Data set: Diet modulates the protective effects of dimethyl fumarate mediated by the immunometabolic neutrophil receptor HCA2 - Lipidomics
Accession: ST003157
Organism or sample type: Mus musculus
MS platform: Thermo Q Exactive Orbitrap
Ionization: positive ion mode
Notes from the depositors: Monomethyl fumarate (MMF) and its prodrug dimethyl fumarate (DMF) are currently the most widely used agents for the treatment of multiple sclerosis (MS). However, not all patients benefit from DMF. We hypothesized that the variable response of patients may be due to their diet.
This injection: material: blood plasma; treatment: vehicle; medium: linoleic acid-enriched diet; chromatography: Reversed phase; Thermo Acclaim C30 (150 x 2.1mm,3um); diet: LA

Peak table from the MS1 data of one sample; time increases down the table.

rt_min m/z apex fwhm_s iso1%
15.76 784.625 2.0e6 13 52
15.76 849.685 1.4e6 20 -
15.76 593.600 9.5e5 13 48
15.76 756.616 9.1e5 11 47
15.76 808.623 8.2e5 20 45
15.76 792.673 7.4e5 15 59
15.76 972.745 6.6e5 11 63
15.76 992.764 6.5e5 13 62
15.76 643.605 5.4e5 13 42
15.76 762.572 5.1e5 9 -
15.76 752.621 4.6e5 11 60
15.76 630.620 4.6e5 13 49
15.76 1014.747 4.6e5 13 62
15.76 615.582 4.5e5 13 -
15.76 806.607 4.4e5 15 -
15.76 917.674 3.9e5 19 59
15.76 828.589 3.0e5 15 48
15.76 946.729 2.9e5 11 71
15.81 832.666 2.6e6 15 51
15.81 656.597 2.0e6 11 46
15.81 834.679 1.2e6 11 -
15.81 616.605 7.5e5 13 46
15.81 810.686 6.5e5 11 -
15.81 634.615 4.7e5 13 -
15.81 727.484 3.1e5 28 49
15.81 593.456 2.8e5 11 -
15.86 796.667 3.3e5 16 50
15.86 596.545 2.3e5 10 54
15.90 662.607 4.4e6 14 46
15.90 640.625 3.7e6 14 46
15.90 669.544 8.0e5 14 41
15.90 622.614 7.1e5 14 40
15.90 705.502 5.9e5 28 46
15.90 619.603 5.8e5 17 42
15.90 841.719 3.0e5 20 -
15.93 746.607 2.2e6 19 40
15.93 804.649 8.9e5 18 54
15.93 902.701 8.6e5 18 63
15.93 768.589 4.0e5 18 39
15.93 857.685 3.1e5 26 -
15.93 745.597 2.6e5 19 -
15.93 924.684 2.5e5 15 -
15.97 833.711 2.3e6 15 51
15.97 684.651 2.3e6 11 50
15.97 846.705 1.8e6 11 53
15.97 733.596 1.2e6 13 52
15.97 782.607 1.1e6 11 47
15.97 855.695 7.4e5 15 -
15.97 839.638 6.1e5 15 -
15.97 874.668 5.5e5 23 52
15.97 1463.284 5.4e5 11 95
15.97 808.663 5.2e5 13 -
15.97 1670.366 4.5e5 9 -
15.97 801.625 4.4e5 17 -
15.97 728.641 4.3e5 13 40
15.97 590.587 4.3e5 15 40
15.97 973.657 3.8e5 17 51
15.97 677.548 3.5e5 11 37
15.97 764.593 3.1e5 13 55
15.97 949.612 3.0e5 18 66
15.97 804.588 2.5e5 11 -
15.97 624.627 2.3e5 13 -
16.04 891.655 5.6e6 17 51
16.04 959.642 1.9e6 17 60
16.04 1027.630 1.3e6 18 49
16.04 1095.618 8.9e5 17 57
16.04 630.580 8.7e5 17 39
16.04 908.645 7.5e5 17 45
16.04 964.738 6.9e5 13 68
16.04 1163.606 5.4e5 17 53
16.04 881.626 5.4e5 17 51
16.04 1624.342 5.2e5 11 111
16.04 905.670 5.0e5 17 53
16.04 731.580 4.6e5 23 42
16.04 1041.645 3.6e5 17 60
16.04 824.168 3.4e5 11 -
16.04 1109.633 3.3e5 18 56
16.04 976.631 3.0e5 17 60
16.04 1231.591 3.0e5 17 -
16.04 996.741 2.8e5 11 -
16.04 1177.621 2.7e5 18 45
16.04 1017.600 2.7e5 17 48
16.04 806.688 2.3e5 13 70
16.04 1044.619 2.3e5 19 59
16.08 830.663 2.0e6 34 55
16.08 827.671 1.2e6 19 -
16.08 846.677 4.1e5 12 -
16.08 852.645 3.5e5 20 57
16.08 771.613 3.4e5 20 67
16.08 517.462 3.1e5 10 -
16.08 797.628 2.9e5 21 65
16.12 829.267 7.0e5 9 72
16.17 832.621 3.0e5 9 -
16.20 737.569 1.6e6 17 49
16.20 645.543 1.3e6 17 45
16.20 810.636 1.1e6 16 60
16.20 888.649 8.4e5 9 -
16.20 1621.344 4.2e5 6 -
16.25 618.617 8.6e6 9 40
16.25 732.612 3.0e6 12 49
16.25 1310.102 2.0e6 11 80
16.25 853.689 1.9e6 12 -
16.25 1258.076 1.6e6 11 103
16.25 671.557 1.4e6 9 56
16.25 876.682 1.2e6 23 43
16.25 600.606 1.1e6 26 -
16.25 616.601 8.2e5 15 -
16.25 619.525 7.2e5 9 -
16.25 429.372 4.4e5 23 -
16.29 1459.206 5.1e6 11 88
16.29 656.627 5.0e6 11 -
16.29 830.705 4.2e6 11 55
16.29 758.603 4.1e6 14 42
16.29 784.618 3.9e6 12 51
16.29 828.679 3.5e6 24 59
16.29 668.651 3.4e6 11 55
16.29 439.402 1.9e6 11 -
16.29 631.563 1.7e6 11 54
16.29 1300.213 1.6e6 13 97
16.29 666.601 1.3e6 14 67
16.29 643.603 1.1e6 12 -
16.29 661.460 9.4e5 13 -
16.29 806.601 7.0e5 15 -
16.29 834.634 6.5e5 15 -
16.29 699.633 5.3e5 16 -
16.29 650.645 5.2e5 11 -
16.29 780.588 5.2e5 11 -
16.29 1398.161 4.8e5 22 -
16.29 778.658 4.3e5 16 -
16.29 806.684 3.4e5 21 -
16.33 1316.056 7.6e6 13 85
16.33 729.523 5.3e6 13 48
16.33 697.606 5.2e6 17 60
16.33 1368.069 3.0e6 11 87
16.33 1284.089 1.7e6 17 78
16.33 605.547 1.5e6 14 48
16.33 325.016 1.4e6 13 38
16.33 746.511 1.3e6 13 42
16.33 1300.289 1.2e6 11 83
16.33 1385.060 1.1e6 11 87
16.33 1358.040 1.1e6 13 -
16.33 325.267 1.1e6 13 -
16.33 719.495 1.1e6 13 35
16.33 640.584 1.1e6 11 -
16.33 1436.052 9.8e5 11 103
16.33 880.674 8.1e5 17 68
16.33 698.629 7.3e5 13 -
16.33 727.622 6.5e5 17 -
16.33 257.208 5.8e5 11 -
16.33 1505.044 5.7e5 11 -
16.33 1001.471 5.6e5 11 -
16.33 726.621 5.2e5 18 -
16.33 664.454 5.2e5 20 -
16.33 348.970 4.1e5 11 -
16.33 636.630 4.1e5 18 -
16.33 604.533 3.8e5 21 -
16.33 688.619 3.7e5 24 -
16.33 645.613 3.6e5 19 -
16.38 878.697 4.5e6 19 59
16.38 827.699 2.6e6 16 -
16.38 865.496 1.6e6 13 51
16.38 776.649 1.4e6 25 65
16.38 797.508 1.2e6 13 48
16.38 933.486 8.4e5 16 65
16.38 894.692 7.4e5 23 68
16.38 784.698 7.0e5 21 -
16.38 712.643 5.7e5 13 48
16.38 743.538 5.6e5 13 -
16.38 773.550 5.3e5 13 -
16.38 882.691 4.6e5 20 -
16.38 762.593 4.2e5 59 -
16.38 882.489 2.5e5 19 -
16.43 465.393 6.1e6 14 33
16.43 1321.144 3.2e6 9 81
16.43 980.276 2.9e6 9 97
16.43 1216.063 2.9e6 14 77
16.43 754.654 1.1e6 9 -
16.43 576.534 1.0e6 12 -
16.43 808.619 9.2e5 16 68
16.43 1242.078 8.6e5 19 93
16.43 789.655 6.5e5 19 65
16.43 603.532 5.7e5 27 -
16.43 1148.819 4.2e5 12 -
16.47 802.665 1.2e7 20 60
16.47 493.424 3.2e6 14 38
16.47 824.646 1.1e6 25 49
16.47 755.540 2.6e5 11 -
16.52 1335.174 7.9e6 17 94
16.52 612.607 3.9e6 11 45
16.52 1318.232 3.9e6 8 84
16.52 703.526 2.5e6 17 46
16.52 841.716 2.3e6 17 44
16.52 577.516 1.4e6 17 46
16.52 686.584 9.8e5 11 -
16.52 711.629 6.7e5 20 -
16.52 264.268 5.2e5 17 -
16.52 863.697 3.5e5 20 47
16.57 495.440 6.0e6 14 38
16.57 760.620 5.3e6 14 47
16.57 521.456 4.9e6 11 35
